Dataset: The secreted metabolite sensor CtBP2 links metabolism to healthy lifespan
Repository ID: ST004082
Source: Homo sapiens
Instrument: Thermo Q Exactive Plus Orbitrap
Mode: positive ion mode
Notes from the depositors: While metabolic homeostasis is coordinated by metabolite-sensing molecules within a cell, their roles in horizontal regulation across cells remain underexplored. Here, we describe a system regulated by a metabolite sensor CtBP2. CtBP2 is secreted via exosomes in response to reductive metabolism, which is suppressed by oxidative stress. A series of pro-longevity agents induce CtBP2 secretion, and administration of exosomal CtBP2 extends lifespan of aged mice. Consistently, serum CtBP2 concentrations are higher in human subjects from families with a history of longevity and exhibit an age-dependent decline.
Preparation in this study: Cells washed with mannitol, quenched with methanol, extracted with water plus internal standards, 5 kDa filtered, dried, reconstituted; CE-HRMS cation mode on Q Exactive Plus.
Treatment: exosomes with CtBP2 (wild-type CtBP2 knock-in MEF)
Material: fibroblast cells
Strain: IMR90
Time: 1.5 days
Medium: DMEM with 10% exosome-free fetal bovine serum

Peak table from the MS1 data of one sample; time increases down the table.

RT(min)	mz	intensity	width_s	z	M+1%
6.99	273.217	1.4e4	4	-	-
7.00	278.159	2.7e4	5	1	10
7.00	667.086	1.7e4	6	-	-
7.00	828.589	1.5e4	4	-	-
7.02	206.175	3.5e4	4	1	11
7.03	301.153	1.3e4	2	-	-
7.03	184.169	1.3e4	3	-	-
7.03	69.113	4.2e4	6	-	-
7.04	308.139	4.9e4	4	2	27
7.05	659.984	6.5e4	6	1	12
7.06	325.173	1.3e5	4	2	30
7.06	174.087	2.0e4	3	-	-
7.06	220.146	1.8e4	3	-	-
7.06	649.340	1.5e4	4	1	33
7.06	193.118	1.4e4	3	-	-
7.07	300.652	1.1e5	4	2	27
7.08	137.029	1.5e4	9	1	17
7.08	164.566	1.4e4	3	-	-
7.08	141.091	1.2e4	8	-	-
7.09	322.154	6.3e4	4	2	25
7.09	189.123	3.6e4	3	1	10
7.09	168.979	1.8e4	7	-	-
7.09	317.644	1.4e4	3	2	46
7.10	161.092	1.1e5	2	1	5
7.10	320.167	8.6e4	3	2	33
7.11	316.136	4.4e4	4	2	22
7.11	102.091	2.3e4	2	-	-
7.11	328.164	2.0e4	4	2	33
7.11	616.255	1.3e4	3	-	-
7.12	301.186	1.6e4	3	-	-
7.12	62.060	1.5e4	2	-	-
7.12	195.846	1.5e4	3	-	-
7.12	219.112	1.5e4	3	-	-
7.13	319.258	7.4e4	4	1	17
7.13	191.048	3.8e4	3	-	-
7.13	85.064	2.3e4	3	-	-
7.13	439.329	2.1e4	3	-	-
7.14	102.091	3.5e4	3	-	-
7.14	205.118	2.7e4	4	-	-
7.14	208.825	2.6e4	3	-	-
7.14	195.847	2.5e4	2	-	-
7.14	147.113	1.8e4	3	-	-
7.14	119.019	1.7e4	4	-	-
7.14	202.488	1.3e4	4	-	-
7.15	132.958	2.8e4	4	-	-
7.15	164.984	2.3e4	12	-	-
7.15	156.077	2.1e4	3	-	-
7.15	175.119	1.4e4	2	-	-
7.16	202.187	2.9e4	3	-	-
7.16	196.097	2.0e4	3	-	-
7.16	323.144	2.0e4	3	-	-
7.16	111.011	1.4e4	42	-	-
7.16	84.960	4.0e4	43	-	-
7.16	329.162	2.9e4	4	2	37
7.18	329.642	3.2e4	3	2	38
7.19	309.165	3.3e4	3	1	16
7.21	330.134	2.5e4	3	2	26
7.22	69.113	3.9e4	17	-	-
7.22	631.614	2.2e4	4	2	39
7.22	113.060	1.2e4	36	-	-
7.22	301.623	1.3e5	3	2	24
7.22	77.023	1.6e4	42	-	-
7.22	631.865	1.5e4	3	-	-
7.23	187.107	1.0e5	3	1	8
7.23	181.987	2.6e4	29	-	-
7.23	336.650	1.2e4	4	2	26
7.24	189.087	2.2e4	3	-	-
7.25	190.082	7.8e4	3	1	7
7.25	194.102	6.8e4	3	1	7
7.25	175.107	4.6e4	3	-	-
7.25	315.676	2.0e4	4	2	30
7.25	143.081	1.7e4	3	-	-
7.27	228.098	5.5e4	3	1	11
7.27	112.050	2.7e4	3	-	-
7.27	141.091	1.5e4	12	-	-
7.27	455.188	1.3e4	3	-	-
7.28	179.048	1.9e4	3	-	-
7.29	323.181	6.4e4	3	2	25
7.29	289.212	5.6e4	3	1	15
7.29	292.127	2.0e4	3	-	-
7.29	673.276	1.9e4	4	1	32
7.29	216.196	1.4e4	3	-	-
7.29	123.066	1.2e4	3	-	-
7.30	146.068	2.8e4	3	-	-
7.31	213.123	4.0e4	12	-	-
7.31	659.261	1.5e4	3	1	23
7.31	254.607	1.5e4	3	-	-
7.33	255.097	3.4e4	3	1	16
7.33	186.112	1.4e4	3	-	-
7.34	190.082	7.6e4	3	1	6
7.34	203.139	6.2e4	3	1	11
7.34	229.191	5.2e4	3	1	15
7.35	229.154	2.2e4	4	1	13
7.35	337.171	2.1e4	3	1	16
7.35	104.107	1.6e4	3	-	-
7.35	178.090	1.2e4	7	-	-
7.35	644.010	1.2e4	17	-	-
7.36	332.692	6.0e4	3	2	26
7.36	354.152	1.4e4	4	2	33
7.37	351.200	3.3e4	3	2	33
